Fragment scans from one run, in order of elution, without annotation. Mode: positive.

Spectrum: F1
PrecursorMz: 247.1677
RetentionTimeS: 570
peaks:
  80.948: 410
  87.041: 567
  124.086: 999
  125.090: 464
  148.093: 373
  163.001: 367
  172.099: 583
  186.109: 540
  188.111: 340
  247.165: 648

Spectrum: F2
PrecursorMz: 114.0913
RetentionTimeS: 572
peaks:
  112.014: 63
  114.092: 999

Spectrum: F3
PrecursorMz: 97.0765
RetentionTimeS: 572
peaks:
  75.980: 226
  80.913: 217
  97.076: 999

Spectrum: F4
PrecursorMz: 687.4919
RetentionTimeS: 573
peaks:
  101.094: 631
  115.112: 950
  117.092: 748
  174.157: 962
  185.137: 595
  214.161: 999
  243.171: 631
  265.269: 527
  301.219: 539
  359.281: 539

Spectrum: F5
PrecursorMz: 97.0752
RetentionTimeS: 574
peaks:
  96.054: 210
  96.179: 102
  97.076: 999

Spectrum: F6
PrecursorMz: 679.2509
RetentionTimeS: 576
peaks:
  174.164: 85
  226.948: 88
  328.675: 65
  337.103: 448
  338.109: 108
  365.136: 999
  366.136: 198
  397.249: 62
  524.029: 76
  677.439: 64

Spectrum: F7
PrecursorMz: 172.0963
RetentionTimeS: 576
peaks:
  87.045: 331
  113.081: 265
  116.084: 325
  160.878: 217
  172.099: 999

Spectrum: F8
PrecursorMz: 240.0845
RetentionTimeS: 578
peaks:
  85.099: 289
  86.063: 352
  143.168: 421
  158.082: 346
  169.109: 371
  172.097: 999
  173.102: 308
  182.198: 346
  198.217: 339
  240.087: 861

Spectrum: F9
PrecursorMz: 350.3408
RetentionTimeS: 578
peaks:
  91.051: 243
  95.086: 234
  142.123: 265
  190.906: 305
  203.133: 283
  216.922: 323
  250.104: 225
  275.125: 225
  308.239: 225
  350.344: 999

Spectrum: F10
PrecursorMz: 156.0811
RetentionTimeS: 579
peaks:
  114.105: 95
  156.081: 999

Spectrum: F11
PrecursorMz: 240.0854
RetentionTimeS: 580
peaks:
  140.089: 214
  158.084: 232
  164.072: 250
  165.796: 259
  172.095: 852
  181.064: 219
  187.137: 219
  222.112: 223
  238.118: 254
  240.086: 999

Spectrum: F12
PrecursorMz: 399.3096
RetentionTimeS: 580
peaks:
  116.082: 196
  189.094: 225
  194.075: 178
  213.192: 193
  261.118: 178
  280.994: 178
  283.074: 305
  287.264: 178
  397.293: 222
  399.308: 999

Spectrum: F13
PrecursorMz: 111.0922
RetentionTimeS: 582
peaks:
  110.071: 152
  110.962: 138
  111.068: 301
  111.092: 999
  111.113: 27

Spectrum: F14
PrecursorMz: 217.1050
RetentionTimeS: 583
peaks:
  90.978: 140
  107.969: 77
  148.977: 89
  161.104: 125
  171.090: 97
  172.085: 74
  177.100: 97
  187.093: 80
  215.086: 77
  217.105: 999

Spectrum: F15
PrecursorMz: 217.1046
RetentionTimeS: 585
peaks:
  109.077: 160
  120.987: 151
  172.094: 170
  174.125: 133
  175.108: 133
  175.924: 239
  183.097: 151
  198.134: 133
  202.094: 151
  217.104: 999

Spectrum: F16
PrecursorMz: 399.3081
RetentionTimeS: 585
peaks:
  171.064: 175
  190.903: 158
  194.086: 196
  217.079: 190
  233.094: 202
  235.129: 184
  300.117: 226
  331.142: 158
  397.289: 244
  399.308: 999

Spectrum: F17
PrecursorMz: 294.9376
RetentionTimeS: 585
peaks:
  90.974: 999
  158.961: 432
  160.055: 285
  161.022: 195
  172.094: 246
  177.155: 190
  226.953: 506
  233.219: 208
  249.146: 350
  254.099: 216

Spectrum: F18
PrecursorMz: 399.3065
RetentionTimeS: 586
peaks:
  167.039: 153
  190.999: 181
  207.082: 212
  231.107: 150
  261.110: 203
  267.153: 184
  351.306: 153
  352.790: 159
  397.294: 197
  399.309: 999

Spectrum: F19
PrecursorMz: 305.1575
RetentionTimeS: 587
peaks:
  165.130: 95
  184.094: 85
  190.096: 88
  213.093: 97
  219.084: 90
  235.062: 104
  249.134: 134
  303.133: 74
  303.148: 97
  305.157: 999

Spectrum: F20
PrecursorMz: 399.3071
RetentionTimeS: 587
peaks:
  96.919: 174
  166.105: 217
  184.885: 178
  190.900: 185
  209.112: 188
  254.101: 203
  301.991: 181
  304.136: 195
  393.122: 220
  399.309: 999

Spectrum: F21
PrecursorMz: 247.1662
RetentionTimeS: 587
peaks:
  80.945: 192
  109.967: 195
  112.893: 147
  121.078: 147
  124.087: 999
  125.090: 152
  165.153: 160
  172.096: 237
  186.113: 205
  188.118: 218

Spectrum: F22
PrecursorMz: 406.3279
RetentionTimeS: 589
peaks:
  90.977: 635
  167.088: 402
  172.095: 489
  206.150: 396
  303.298: 369
  337.109: 662
  338.104: 576
  360.329: 369
  365.137: 554
  406.329: 999

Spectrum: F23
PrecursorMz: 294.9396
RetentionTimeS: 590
peaks:
  90.977: 432
  107.087: 421
  158.966: 999
  159.003: 297
  223.084: 319
  226.950: 902
  252.105: 302
  253.113: 308
  254.291: 297
  277.150: 335

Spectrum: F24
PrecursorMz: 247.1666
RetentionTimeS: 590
peaks:
  124.086: 999
  148.086: 275
  163.126: 289
  165.128: 265
  172.099: 511
  173.098: 256
  188.084: 256
  208.085: 246
  231.147: 279
  247.169: 677

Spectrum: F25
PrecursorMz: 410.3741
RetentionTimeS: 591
peaks:
  90.979: 384
  198.179: 337
  221.175: 364
  226.952: 655
  254.174: 364
  327.074: 417
  343.038: 437
  367.223: 556
  376.322: 721
  410.372: 999

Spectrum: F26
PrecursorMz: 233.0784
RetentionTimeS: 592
peaks:
  86.098: 198
  87.043: 309
  136.085: 158
  172.099: 899
  173.101: 181
  176.120: 178
  185.107: 184
  185.890: 168
  189.130: 168
  233.079: 999

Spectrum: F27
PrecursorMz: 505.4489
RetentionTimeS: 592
peaks:
  82.991: 666
  89.058: 688
  153.092: 766
  184.886: 699
  244.878: 644
  252.749: 821
  370.929: 611
  421.226: 611
  503.333: 999
  503.393: 633

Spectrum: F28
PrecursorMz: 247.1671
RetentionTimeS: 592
peaks:
  124.087: 999
  131.089: 141
  148.083: 121
  172.093: 114
  173.101: 144
  186.110: 98
  189.122: 137
  206.974: 139
  228.158: 114
  247.167: 260

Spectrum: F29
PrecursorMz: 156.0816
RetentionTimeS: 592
peaks:
  115.086: 79
  156.080: 999

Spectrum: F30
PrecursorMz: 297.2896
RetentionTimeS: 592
peaks:
  90.977: 329
  137.096: 452
  184.887: 329
  200.090: 349
  201.115: 329
  252.888: 438
  258.254: 370
  281.143: 356
  281.183: 329
  297.287: 999

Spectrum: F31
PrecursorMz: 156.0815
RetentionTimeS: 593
peaks:
  95.061: 105
  97.076: 140
  113.079: 110
  120.066: 98
  139.089: 186
  140.815: 176
  141.072: 152
  156.081: 999

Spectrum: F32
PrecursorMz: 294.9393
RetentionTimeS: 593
peaks:
  90.977: 999
  148.086: 269
  158.965: 434
  158.995: 386
  170.186: 278
  195.090: 283
  212.116: 264
  226.952: 782
  293.099: 273
  293.209: 273

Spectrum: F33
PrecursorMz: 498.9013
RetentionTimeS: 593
peaks:
  158.963: 244
  184.888: 326
  226.951: 999
  228.955: 261
  233.070: 208
  254.096: 369
  298.137: 233
  337.101: 215
  364.224: 254
  381.844: 218

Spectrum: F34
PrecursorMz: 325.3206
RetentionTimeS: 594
peaks:
  85.097: 171
  97.099: 228
  120.991: 250
  143.125: 289
  158.972: 178
  186.077: 175
  196.083: 168
  221.111: 185
  227.981: 193
  325.322: 999

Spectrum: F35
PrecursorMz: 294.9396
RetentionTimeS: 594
peaks:
  90.976: 600
  158.963: 999
  158.985: 184
  182.095: 187
  215.101: 171
  222.129: 230
  226.954: 759
  226.988: 180
  235.121: 177
  237.158: 180

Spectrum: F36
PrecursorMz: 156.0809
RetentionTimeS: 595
peaks:
  98.060: 59
  100.074: 38
  113.069: 67
  118.063: 71
  121.074: 57
  124.110: 82
  156.080: 999

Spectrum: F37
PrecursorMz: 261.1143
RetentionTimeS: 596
peaks:
  128.041: 750
  136.078: 624
  161.070: 680
  172.106: 624
  202.100: 638
  214.055: 999
  217.150: 722
  218.147: 652
  223.979: 708
  244.122: 791

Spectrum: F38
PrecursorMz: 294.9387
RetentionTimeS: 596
peaks:
  90.976: 552
  91.985: 285
  158.963: 627
  166.115: 184
  176.983: 207
  200.968: 158
  226.953: 999
  227.962: 248
  251.124: 161
  278.140: 165

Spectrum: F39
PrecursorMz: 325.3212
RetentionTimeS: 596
peaks:
  83.088: 235
  90.975: 259
  158.966: 293
  170.106: 283
  184.076: 250
  215.031: 235
  282.251: 250
  282.318: 255
  284.815: 293
  325.320: 999

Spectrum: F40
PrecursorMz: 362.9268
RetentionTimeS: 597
peaks:
  90.976: 455
  91.983: 88
  141.101: 81
  145.022: 82
  158.963: 598
  226.951: 999
  228.963: 103
  292.184: 115
  293.099: 87
  361.365: 91

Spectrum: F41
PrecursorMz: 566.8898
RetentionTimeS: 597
peaks:
  158.964: 389
  172.102: 361
  226.952: 999
  232.127: 287
  294.938: 481
  337.103: 999
  338.111: 587
  362.928: 684
  365.143: 287
  430.914: 615

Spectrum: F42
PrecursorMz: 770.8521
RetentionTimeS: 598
peaks:
  226.028: 397
  226.952: 999
  286.953: 453
  291.162: 418
  291.881: 404
  362.912: 482
  362.990: 489
  430.919: 559
  566.882: 397
  723.159: 418

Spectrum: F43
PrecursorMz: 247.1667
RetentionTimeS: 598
peaks:
  107.969: 177
  124.088: 999
  126.031: 197
  161.073: 180
  169.096: 184
  178.115: 194
  181.979: 174
  187.106: 180
  207.125: 220
  247.166: 461

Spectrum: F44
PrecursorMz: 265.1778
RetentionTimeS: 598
peaks:
  93.973: 354
  126.093: 389
  165.114: 895
  166.126: 488
  206.139: 999
  207.125: 633
  221.939: 465
  232.021: 401
  244.113: 354
  265.175: 807

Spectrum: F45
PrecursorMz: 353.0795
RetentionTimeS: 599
peaks:
  144.070: 719
  203.127: 719
  229.078: 639
  231.144: 639
  240.091: 829
  267.911: 649
  289.776: 909
  309.339: 709
  351.342: 999
  353.075: 689

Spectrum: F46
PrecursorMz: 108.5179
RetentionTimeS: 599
peaks:
  77.002: 219
  77.996: 283
  82.996: 262
  86.006: 240
  87.005: 390
  88.005: 305
  96.009: 283
  98.014: 999
  105.012: 64
  105.880: 246

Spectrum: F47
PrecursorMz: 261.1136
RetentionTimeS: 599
peaks:
  108.913: 318
  155.971: 286
  167.016: 452
  173.017: 286
  193.928: 426
  194.114: 420
  229.189: 318
  231.905: 356
  255.910: 293
  261.113: 999

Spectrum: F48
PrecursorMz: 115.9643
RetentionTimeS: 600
peaks:
  74.937: 95
  92.948: 134
  96.937: 102
  97.969: 129
  97.990: 93
  98.959: 296
  98.977: 105
  108.066: 107
  113.965: 126
  115.963: 999

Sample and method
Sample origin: Homo sapiens
Instrument: maXis (Bruker Daltonics maXis series)
Preparation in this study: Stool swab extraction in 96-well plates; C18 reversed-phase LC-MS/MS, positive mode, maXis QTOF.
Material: human stool
Dataset: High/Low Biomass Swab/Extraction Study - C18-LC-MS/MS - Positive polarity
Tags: HighBiomass, LowBiomass
